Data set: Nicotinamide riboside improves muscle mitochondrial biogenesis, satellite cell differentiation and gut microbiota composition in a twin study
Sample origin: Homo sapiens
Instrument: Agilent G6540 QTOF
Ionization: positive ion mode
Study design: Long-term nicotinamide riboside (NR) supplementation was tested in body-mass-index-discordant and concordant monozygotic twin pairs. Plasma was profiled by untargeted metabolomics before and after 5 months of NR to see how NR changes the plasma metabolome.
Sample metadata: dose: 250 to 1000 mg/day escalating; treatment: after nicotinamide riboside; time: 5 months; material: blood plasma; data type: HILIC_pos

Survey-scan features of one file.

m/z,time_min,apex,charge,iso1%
226.159,0.57,1.8e3,-,-
146.118,0.57,1.8e3,-,-
251.141,0.57,1.7e3,-,-
180.102,0.57,1.6e3,-,-
162.127,0.57,1.3e3,-,-
633.258,0.57,1.2e3,-,-
1288.650,0.57,1.0e3,-,-
351.329,0.57,7.8e2,-,-
1086.534,0.57,7.5e2,-,-
869.440,0.57,7.2e2,-,-
1316.649,0.57,7.1e2,-,-
984.492,0.57,6.8e2,-,-
890.447,0.57,5.9e2,-,-
500.156,0.58,2.6e3,-,-
178.081,0.58,1.0e3,-,-
206.084,0.58,9.3e2,-,-
737.360,0.58,9.2e2,1,76
316.320,0.58,7.3e2,-,-
223.218,0.58,6.3e2,-,-
213.195,0.58,6.1e2,-,-
478.198,0.59,2.4e3,1,43
255.210,0.59,1.7e3,-,-
155.117,0.59,1.1e3,-,-
1116.578,0.59,9.1e2,-,-
435.216,0.59,8.9e2,-,-
331.131,0.60,2.1e3,-,-
369.383,0.60,2.0e3,-,-
139.123,0.60,1.5e3,-,-
243.287,0.60,1.1e3,-,-
322.285,0.60,8.3e2,-,-
1274.629,0.60,6.4e2,-,-
868.429,0.60,5.9e2,-,-
617.263,0.60,5.8e2,-,-
1114.561,0.60,5.3e2,-,-
601.475,0.60,5.1e2,-,-
1020.513,0.60,4.7e2,-,-
659.511,0.60,4.2e2,-,-
581.240,0.61,2.2e3,-,-
557.444,0.61,8.2e2,-,-
143.117,0.61,7.6e2,-,-
998.496,0.61,6.7e2,1,94
934.475,0.61,6.6e2,2,136
861.932,0.61,6.4e2,-,-
285.123,0.62,2.6e3,-,-
324.135,0.62,2.0e3,-,-
206.191,0.62,1.1e3,-,-
188.129,0.62,9.1e2,-,-
234.222,0.62,8.3e2,-,-
707.491,0.62,8.1e2,-,-
176.143,0.62,5.9e2,-,-
631.241,0.63,2.0e3,-,-
128.107,0.63,1.9e3,-,-
168.175,0.63,1.2e3,-,-
239.147,0.63,1.1e3,-,-
110.060,0.63,7.9e2,-,-
168.123,0.63,6.1e2,-,-
1057.529,0.63,6.0e2,-,-
182.153,0.63,5.1e2,-,-
589.301,0.64,2.1e3,1,38
649.250,0.64,1.8e3,1,46
591.316,0.64,1.5e3,-,-
601.265,0.64,1.3e3,-,-
687.228,0.64,1.2e3,-,-
266.222,0.64,9.2e2,-,-
169.170,0.64,8.6e2,-,-
672.526,0.64,6.2e2,-,-
440.377,0.64,4.6e2,-,-
212.144,0.65,1.6e3,-,-
178.159,0.65,1.3e3,-,-
226.216,0.65,1.3e3,-,-
600.256,0.65,8.7e2,-,-
356.027,0.68,1.9e3,-,-
472.342,0.68,1.4e3,-,-
446.327,0.70,1.4e3,-,-
166.063,0.70,1.3e3,-,-
239.151,0.70,9.7e2,-,-
1467.114,0.71,2.5e3,-,-
384.311,0.71,2.3e3,-,-
690.542,0.71,2.1e3,-,-
123.055,0.71,2.0e3,-,-
422.327,0.71,1.7e3,-,-
476.307,0.71,1.2e3,-,-
344.228,0.71,1.1e3,-,-
126.091,0.72,2.0e3,-,-
143.118,0.72,1.4e3,-,-
825.596,0.72,1.0e3,-,-
1482.090,0.73,2.6e3,1,69
581.240,0.73,2.6e3,-,-
168.123,0.73,2.4e3,-,-
826.594,0.73,2.0e3,1,55
852.612,0.73,5.9e2,-,-
728.550,0.74,2.6e3,-,-
802.595,0.74,2.5e3,1,51
141.139,0.74,1.5e3,-,-
354.265,0.74,1.2e3,-,-
599.390,0.74,1.1e3,-,-
213.152,0.74,6.7e2,-,-
846.631,0.74,6.5e2,-,-
1522.097,0.75,2.0e3,1,90
1548.151,0.75,1.5e3,-,-
816.592,0.75,1.4e3,-,-
436.234,0.75,1.1e3,-,-
738.508,0.76,2.5e3,1,54
700.527,0.76,2.4e3,1,45
123.116,0.76,2.0e3,-,-
213.099,0.76,1.8e3,-,-
412.307,0.76,1.7e3,-,-
1498.088,0.76,8.0e2,1,80
844.524,0.76,6.4e2,-,-
818.511,0.76,5.8e2,-,-
282.279,0.76,5.5e2,-,-
846.535,0.77,4.9e2,-,-
370.024,0.78,2.1e3,-,-
372.021,0.78,1.6e3,-,-
164.075,0.78,1.1e3,-,-
126.127,0.78,7.8e2,-,-
688.521,0.78,6.0e2,-,-
170.154,0.78,5.7e2,-,-
125.107,0.79,2.5e3,-,-
515.413,0.79,2.4e3,1,38
288.290,0.79,1.8e3,-,-
664.457,0.79,1.4e3,-,-
923.013,0.79,1.4e3,-,-
364.249,0.79,8.5e2,-,-
825.562,0.79,6.5e2,-,-
272.258,0.79,6.2e2,-,-
496.266,0.79,5.9e2,-,-
441.790,0.79,5.5e2,-,-
823.549,0.79,5.2e2,-,-
332.261,0.80,1.5e3,-,-
378.329,0.80,7.2e2,-,-
821.530,0.80,6.5e2,-,-
237.233,0.80,6.0e2,-,-
302.117,0.80,5.3e2,-,-
354.335,0.80,4.6e2,-,-
212.144,0.81,2.0e3,-,-
186.185,0.81,6.1e2,-,-
710.207,0.81,5.4e2,-,-
208.168,0.81,5.1e2,-,-
425.366,0.82,1.8e3,-,-
257.175,0.82,1.5e3,-,-
181.134,0.82,9.5e2,-,-
110.060,0.82,9.3e2,-,-
229.196,0.82,7.7e2,-,-
148.112,0.82,6.6e2,-,-
422.343,0.82,4.4e2,-,-
386.289,0.83,2.6e3,1,36
584.262,0.83,2.2e3,-,-
512.415,0.83,2.1e3,-,-
86.060,0.83,2.0e3,-,-
470.386,0.83,1.3e3,-,-
128.071,0.83,8.8e2,-,-
716.347,0.83,6.8e2,-,-
541.446,0.83,6.2e2,-,-
649.251,0.83,5.9e2,-,-
1390.814,0.83,4.7e2,-,-
491.356,0.84,2.7e3,-,-
682.364,0.84,1.6e3,-,-
243.288,0.84,9.8e2,-,-
428.378,0.84,6.9e2,-,-
162.127,0.84,6.6e2,-,-
127.123,0.84,5.7e2,-,-
396.359,0.84,4.6e2,-,-
131.163,0.84,4.0e2,-,-
384.273,0.85,8.9e2,-,-
718.561,0.85,8.5e2,-,-
319.130,0.85,8.1e2,-,-
199.130,0.85,7.1e2,-,-
180.139,0.85,5.1e2,-,-
182.155,0.85,4.7e2,-,-
223.217,0.85,4.6e2,-,-
299.307,0.85,4.0e2,-,-
172.133,0.87,2.3e3,-,-
227.174,0.87,1.4e3,-,-
203.065,0.87,1.0e3,-,-
409.371,0.87,8.4e2,-,-
381.341,0.87,7.0e2,-,-
255.159,0.87,6.5e2,-,-
234.221,0.87,6.0e2,-,-
181.170,0.87,4.6e2,-,-
90.935,0.87,4.5e2,-,-
138.092,0.88,2.1e3,-,-
139.123,0.88,1.5e3,-,-
1358.828,0.88,1.1e3,1,112
492.362,0.88,7.6e2,-,-
363.314,0.88,6.3e2,-,-
159.156,0.88,5.7e2,-,-
230.178,0.88,5.3e2,-,-
1382.823,0.88,5.1e2,-,-
466.353,0.89,1.2e3,-,-
356.244,0.89,1.1e3,-,-
336.217,0.89,8.5e2,-,-
137.114,0.89,6.5e2,-,-
435.234,0.90,2.1e3,-,-
444.368,0.90,2.0e3,1,37
330.250,0.90,1.1e3,-,-
285.187,0.90,1.0e3,-,-
239.149,0.90,9.4e2,-,-
287.233,0.90,7.4e2,-,-
229.199,0.90,7.2e2,-,-
